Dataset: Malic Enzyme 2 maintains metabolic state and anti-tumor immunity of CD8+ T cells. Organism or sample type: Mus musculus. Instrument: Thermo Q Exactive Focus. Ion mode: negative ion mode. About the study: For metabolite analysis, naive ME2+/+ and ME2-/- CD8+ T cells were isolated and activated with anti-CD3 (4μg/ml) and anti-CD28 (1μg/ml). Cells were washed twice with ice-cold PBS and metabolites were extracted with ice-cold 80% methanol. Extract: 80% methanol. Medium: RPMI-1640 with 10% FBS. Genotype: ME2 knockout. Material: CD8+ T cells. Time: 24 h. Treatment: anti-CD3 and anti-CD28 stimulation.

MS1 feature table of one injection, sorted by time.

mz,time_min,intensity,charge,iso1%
324.885,14.61,1.7e6,-,-
626.778,14.61,1.5e6,-,-
284.962,14.61,1.5e6,-,-
768.719,14.61,1.5e6,-,-
462.939,14.61,1.4e6,-,-
426.858,14.61,1.4e6,-,-
746.737,14.61,1.4e6,-,-
544.859,14.61,1.3e6,-,-
604.880,14.61,1.2e6,-,-
514.806,14.61,1.1e6,-,-
470.822,14.61,9.8e5,-,-
626.862,14.61,9.3e5,-,-
530.008,14.61,8.3e5,-,-
240.948,14.61,8.3e5,-,-
604.797,14.61,8.0e5,-,-
596.810,14.61,7.9e5,-,-
555.808,14.61,7.6e5,-,-
850.723,14.61,7.1e5,-,-
346.057,14.61,6.9e5,-,-
544.817,14.61,6.5e5,-,-
358.945,14.61,6.4e5,-,-
708.781,14.63,2.1e6,-,-
398.022,14.63,1.8e6,-,-
574.890,14.63,1.8e6,-,-
492.887,14.63,1.8e6,-,-
446.881,14.63,1.7e6,-,-
686.800,14.63,1.7e6,-,-
558.895,14.63,1.4e6,-,-
790.785,14.63,1.4e6,-,-
752.829,14.63,1.3e6,-,-
178.975,14.63,1.3e6,-,-
439.024,14.63,1.3e6,-,-
517.981,14.63,1.2e6,-,-
566.924,14.63,1.1e6,-,-
626.947,14.63,1.1e6,-,-
468.993,14.63,1.1e6,-,-
495.870,14.63,1.1e6,-,-
670.825,14.63,1.1e6,-,-
544.942,14.63,8.8e5,-,-
872.789,14.63,8.8e5,-,-
536.871,14.63,5.5e5,-,-
201.958,14.63,4.3e5,-,-
304.940,14.65,1.9e6,-,-
316.060,14.65,1.9e6,-,-
242.966,14.65,1.5e6,-,-
539.917,14.65,1.2e6,-,-
812.850,14.65,1.1e6,-,-
426.936,14.65,1.1e6,-,-
487.925,14.65,1.1e6,-,-
372.928,14.65,1.1e6,-,-
528.926,14.65,9.4e5,-,-
591.911,14.65,9.1e5,-,-
440.948,14.65,7.9e5,-,-
569.886,14.65,7.8e5,-,-
552.825,14.65,7.1e5,-,-
498.916,14.65,6.5e5,-,-
648.928,14.65,6.4e5,-,-
232.966,14.65,5.1e5,-,-
536.934,14.67,2.2e6,-,-
618.938,14.67,2.0e6,-,-
590.942,14.67,1.6e6,-,-
508.939,14.67,1.6e6,-,-
322.951,14.67,1.5e6,-,-
621.920,14.67,1.4e6,-,-
834.832,14.67,1.4e6,-,-
610.930,14.67,1.4e6,-,-
580.919,14.67,1.3e6,-,-
569.928,14.67,1.3e6,-,-
703.923,14.67,1.2e6,-,-
221.031,14.67,1.2e6,-,-
599.897,14.67,1.0e6,-,-
539.960,14.67,8.6e5,-,-
666.946,14.67,7.3e5,-,-
286.974,14.67,6.6e5,-,-
262.980,14.67,4.9e5,-,-
529.972,14.69,2.2e6,1,34
754.949,14.69,2.1e6,-,-
154.028,14.69,1.7e6,-,-
340.016,14.69,1.7e6,-,-
236.031,14.69,1.3e6,-,-
112.986,14.69,1.1e6,-,-
509.949,14.69,1.1e6,-,-
662.922,14.69,1.0e6,-,-
527.880,14.69,1.0e6,-,-
570.947,14.69,9.4e5,-,-
685.936,14.69,8.3e5,-,-
796.876,14.69,8.1e5,-,-
311.098,14.69,7.8e5,-,-
621.962,14.69,7.2e5,-,-
422.020,14.69,7.0e5,-,-
344.933,14.69,5.5e5,-,-
336.930,14.69,5.5e5,-,-
341.975,14.71,2.2e6,-,-
393.988,14.71,1.8e6,-,-
782.944,14.71,1.3e6,-,-
603.933,14.71,8.7e5,-,-
611.948,14.71,8.3e5,-,-
505.898,14.71,7.9e5,-,-
584.944,14.71,6.9e5,-,-
730.930,14.71,6.8e5,-,-
305.029,14.73,2.0e6,-,-
363.956,14.73,1.9e6,-,-
818.020,14.73,1.8e6,-,-
311.985,14.73,1.6e6,-,-
208.000,14.73,1.4e6,-,-
454.931,14.73,1.3e6,-,-
281.953,14.73,1.1e6,-,-
609.883,14.73,1.0e6,-,-
795.954,14.73,8.7e5,-,-
899.944,14.73,8.3e5,-,-
445.960,14.73,7.6e5,-,-
773.889,14.73,7.1e5,-,-
423.978,14.73,6.8e5,-,-
365.993,14.73,6.6e5,-,-
142.996,14.73,5.9e5,-,-
143.024,14.73,5.3e5,-,-
672.946,14.75,1.9e6,-,-
529.999,14.75,1.7e6,-,-
582.969,14.75,1.1e6,-,-
738.918,14.75,1.0e6,-,-
475.991,14.75,1.0e6,-,-
248.997,14.75,9.1e5,-,-
290.003,14.75,9.1e5,-,-
625.945,14.75,6.9e5,-,-
696.467,14.75,6.3e5,-,-
281.249,14.75,4.4e5,-,-
673.955,14.77,1.9e6,-,-
612.003,14.77,1.6e6,-,-
713.951,14.77,1.5e6,-,-
447.996,14.77,1.5e6,-,-
938.901,14.77,1.3e6,-,-
900.024,14.77,1.2e6,-,-
656.957,14.77,1.2e6,-,-
574.953,14.77,8.3e5,-,-
116.973,14.77,7.6e5,-,-
775.953,14.77,5.9e5,-,-
878.878,14.77,5.3e5,-,-
960.882,14.77,5.1e5,-,-
820.922,14.79,1.6e6,-,-
305.032,14.79,1.6e6,-,-
700.941,14.79,1.6e6,-,-
596.955,14.79,1.4e6,-,-
623.970,14.79,1.4e6,2,41
645.477,14.79,1.3e6,2,52
387.042,14.79,1.2e6,-,-
694.006,14.79,1.2e6,-,-
726.937,14.79,1.1e6,-,-
652.949,14.79,9.4e5,-,-
665.473,14.79,9.4e5,-,-
734.952,14.79,8.8e5,-,-
737.467,14.79,8.8e5,-,-
864.947,14.79,7.8e5,-,-
320.998,14.79,6.9e5,-,-
746.975,14.79,6.6e5,-,-
616.962,14.79,5.3e5,-,-
562.972,14.81,1.7e6,-,-
768.482,14.81,1.3e6,-,-
902.925,14.81,1.2e6,-,-
693.951,14.81,1.2e6,-,-
673.029,14.81,1.2e6,-,-
580.961,14.81,1.1e6,-,-
604.476,14.81,9.2e5,-,-
739.461,14.81,8.5e5,-,-
440.999,14.81,7.9e5,-,-
720.471,14.81,7.7e5,-,-
70.328,14.81,4.8e5,-,-
633.957,14.83,1.6e6,1,42
613.477,14.83,1.4e6,-,-
705.973,14.83,1.4e6,-,-
849.942,14.83,1.2e6,-,-
801.974,14.83,1.2e6,-,-
984.927,14.83,1.2e6,-,-
725.990,14.83,1.0e6,-,-
637.968,14.83,9.9e5,-,-
772.953,14.83,8.5e5,-,-
891.445,14.83,6.6e5,-,-
143.024,14.83,6.5e5,-,-
276.992,14.83,6.5e5,-,-
657.964,14.83,6.3e5,-,-
721.961,14.83,5.2e5,-,-
707.949,14.83,4.6e5,-,-
779.962,14.85,2.0e6,-,-
755.957,14.85,1.8e6,-,-
505.990,14.85,1.7e6,-,-
387.011,14.85,1.6e6,-,-
918.956,14.85,1.6e6,1,70
403.001,14.85,1.6e6,-,-
890.984,14.85,1.4e6,-,-
292.011,14.85,1.3e6,-,-
143.992,14.85,1.3e6,-,-
218.007,14.85,7.2e5,-,-
672.973,14.85,5.9e5,-,-
141.006,14.85,5.3e5,-,-
799.957,14.85,5.0e5,-,-
373.003,14.85,4.9e5,-,-
713.962,14.86,1.9e6,-,-
820.964,14.86,1.8e6,2,70
735.941,14.86,1.6e6,-,-
545.017,14.86,1.4e6,-,-
627.019,14.86,1.4e6,-,-
817.942,14.86,1.3e6,-,-
873.945,14.86,9.9e5,-,-
521.971,14.86,8.4e5,-,-
836.977,14.86,6.9e5,-,-
832.944,14.86,6.9e5,-,-
412.994,14.86,5.3e5,-,-
643.486,14.88,7.4e5,-,-
531.474,14.88,7.4e5,-,-
171.028,14.88,5.9e5,-,-
738.960,14.90,1.8e6,-,-
615.954,14.90,1.3e6,-,-
866.979,14.90,1.0e6,-,-
609.962,14.90,9.6e5,-,-
590.969,14.90,7.7e5,-,-
82.004,14.90,6.8e5,-,-
138.020,14.90,6.7e5,-,-
756.459,14.90,6.4e5,-,-
202.988,14.90,6.0e5,-,-
797.068,14.90,5.2e5,-,-
946.951,14.90,4.8e5,-,-
895.958,14.90,4.5e5,-,-
806.989,14.92,2.0e6,-,-
413.004,14.92,1.9e6,-,-
850.484,14.92,1.5e6,-,-
809.483,14.92,1.3e6,2,50
891.486,14.92,1.2e6,2,70
659.003,14.92,1.2e6,-,-
305.012,14.92,1.1e6,-,-
731.014,14.92,1.1e6,-,-
698.459,14.92,1.1e6,-,-
837.958,14.92,9.9e5,-,-
358.996,14.92,9.6e5,-,-
967.969,14.92,8.7e5,-,-
551.062,14.92,8.2e5,-,-
600.972,14.92,7.5e5,-,-
494.997,14.92,6.6e5,-,-
961.969,14.92,6.4e5,-,-
141.023,14.94,2.2e6,-,-
463.013,14.94,2.1e6,-,-
902.965,14.94,1.2e6,-,-
943.968,14.94,1.0e6,-,-
709.023,14.94,9.8e5,-,-
920.504,14.94,8.7e5,-,-
523.002,14.94,8.5e5,-,-
647.973,14.94,7.4e5,-,-
706.475,14.94,7.4e5,-,-
760.973,14.94,7.1e5,-,-
850.986,14.94,6.6e5,-,-
684.488,14.94,6.3e5,-,-
937.503,14.94,5.2e5,-,-
191.020,14.94,4.5e5,-,-
478.976,14.96,2.0e6,-,-
592.075,14.96,1.9e6,-,-
510.072,14.96,1.8e6,-,-
931.985,14.96,1.8e6,2,62
620.025,14.96,1.6e6,-,-
727.480,14.96,1.4e6,2,51
896.000,14.96,1.1e6,-,-
719.971,14.96,9.5e5,-,-
732.495,14.96,8.8e5,-,-
754.974,14.96,7.8e5,-,-
773.496,14.96,5.7e5,-,-
283.029,14.96,5.7e5,-,-
293.012,14.96,4.3e5,-,-
861.964,14.98,1.9e6,-,-
947.034,14.98,1.2e6,-,-
756.082,14.98,7.2e5,-,-
838.086,14.98,7.1e5,-,-
914.946,14.98,6.3e5,-,-
233.155,14.98,4.1e5,-,-
717.954,15.00,6.6e5,-,-
920.088,15.00,5.9e5,-,-
204.989,15.00,5.7e5,-,-
387.009,15.02,1.6e6,-,-
504.944,15.02,1.2e6,-,-
402.995,15.02,1.2e6,-,-
674.078,15.02,1.0e6,-,-
813.017,15.02,7.0e5,-,-
141.005,15.02,6.5e5,-,-
883.977,15.02,5.7e5,-,-
511.075,15.02,5.4e5,-,-
849.983,15.04,2.2e6,-,-
331.001,15.04,2.2e6,-,-
428.069,15.04,2.1e6,-,-
242.080,15.04,1.6e6,-,-
526.926,15.04,1.5e6,-,-
780.463,15.04,1.2e6,-,-
678.969,15.04,1.1e6,-,-
346.066,15.04,6.6e5,-,-
674.494,15.04,5.5e5,-,-
846.975,15.04,5.3e5,-,-
608.930,15.04,4.5e5,-,-
411.992,15.05,2.1e6,-,-
128.005,15.05,1.4e6,-,-
652.894,15.05,7.4e5,-,-
251.962,15.05,6.6e5,-,-
155.033,15.05,5.8e5,-,-
702.972,15.07,9.1e5,-,-
721.961,15.07,9.1e5,-,-
842.975,15.07,8.7e5,-,-
632.992,15.07,8.7e5,-,-
577.012,15.07,7.1e5,-,-
470.023,15.07,6.7e5,-,-
734.897,15.07,6.5e5,-,-
545.974,15.07,5.7e5,-,-
96.757,15.07,5.5e5,-,-
306.019,15.07,5.1e5,-,-
950.930,15.07,4.9e5,-,-
286.974,15.07,4.3e5,-,-
635.993,15.09,1.4e6,-,-
797.499,15.09,1.2e6,-,-
661.971,15.09,1.2e6,-,-
656.958,15.09,1.1e6,-,-
676.994,15.09,1.1e6,-,-
761.014,15.09,1.1e6,-,-
879.504,15.09,1.1e6,-,-
688.975,15.09,1.0e6,-,-
821.464,15.09,9.3e5,-,-
912.953,15.09,8.8e5,-,-
682.974,15.09,8.7e5,-,-
862.465,15.09,8.0e5,-,-
643.986,15.09,7.8e5,-,-
630.912,15.09,7.4e5,-,-
831.037,15.09,6.1e5,-,-
76.256,15.09,5.3e5,-,-
860.997,15.11,1.9e6,-,-
690.991,15.11,1.5e6,-,-
495.007,15.11,1.5e6,-,-
803.964,15.11,1.4e6,-,-
628.479,15.11,1.2e6,2,38
933.031,15.11,9.5e5,-,-
915.490,15.11,8.7e5,-,-
575.496,15.11,7.8e5,-,-
802.517,15.11,7.7e5,-,-
855.500,15.11,7.5e5,-,-
143.024,15.11,7.1e5,-,-
171.103,15.11,6.7e5,-,-
548.908,15.11,6.6e5,-,-
669.004,15.11,6.5e5,-,-
533.991,15.11,5.7e5,-,-
763.464,15.11,5.6e5,-,-
410.979,15.11,5.4e5,-,-
396.973,15.13,1.9e6,-,-
825.977,15.13,8.4e5,-,-
347.021,15.13,7.2e5,-,-
729.976,15.13,6.7e5,-,-
896.501,15.13,6.0e5,-,-
144.025,15.13,5.4e5,-,-
768.524,15.15,2.1e6,-,-
387.042,15.15,2.1e6,-,-
649.990,15.15,1.7e6,-,-
538.021,15.15,1.5e6,-,-
863.008,15.15,1.3e6,-,-
936.999,15.15,1.3e6,-,-
179.038,15.15,1.3e6,-,-
699.002,15.15,1.1e6,-,-
804.466,15.15,6.2e5,-,-
830.950,15.15,5.8e5,-,-
308.031,15.15,5.0e5,-,-
469.172,15.15,3.6e5,-,-
731.993,15.17,1.8e6,-,-
874.488,15.17,1.5e6,-,-
810.026,15.17,1.1e6,-,-
645.017,15.17,1.1e6,-,-
594.991,15.17,9.4e5,-,-
587.000,15.17,8.9e5,-,-
784.975,15.17,8.8e5,-,-
785.517,15.17,8.7e5,-,-
943.967,15.17,8.5e5,-,-
605.005,15.17,7.5e5,-,-
949.022,15.17,6.8e5,-,-
387.133,15.17,6.3e5,-,-
305.097,15.17,5.7e5,-,-
871.994,15.17,4.8e5,-,-
137.759,15.17,4.7e5,-,-
879.548,15.19,1.8e6,-,-
743.974,15.19,1.1e6,-,-
91.223,15.19,9.6e5,-,-
942.999,15.19,6.3e5,-,-
912.995,15.19,4.8e5,-,-
888.992,15.21,2.0e6,-,-
838.000,15.21,2.0e6,1,37
751.483,15.21,1.9e6,-,-
456.018,15.21,1.6e6,-,-
616.498,15.21,1.4e6,-,-
223.028,15.21,9.8e5,-,-
872.038,15.21,8.4e5,-,-
867.520,15.21,7.0e5,-,-
751.984,15.21,6.9e5,-,-
387.049,15.21,6.8e5,-,-
879.003,15.23,1.9e6,1,26
905.012,15.23,1.3e6,-,-
784.031,15.23,1.3e6,-,-
576.999,15.23,1.1e6,-,-
720.013,15.23,9.6e5,-,-
551.060,15.23,9.5e5,-,-
925.021,15.23,9.1e5,2,80
845.968,15.23,8.6e5,-,-
715.982,15.23,7.5e5,-,-
620.969,15.23,6.7e5,-,-
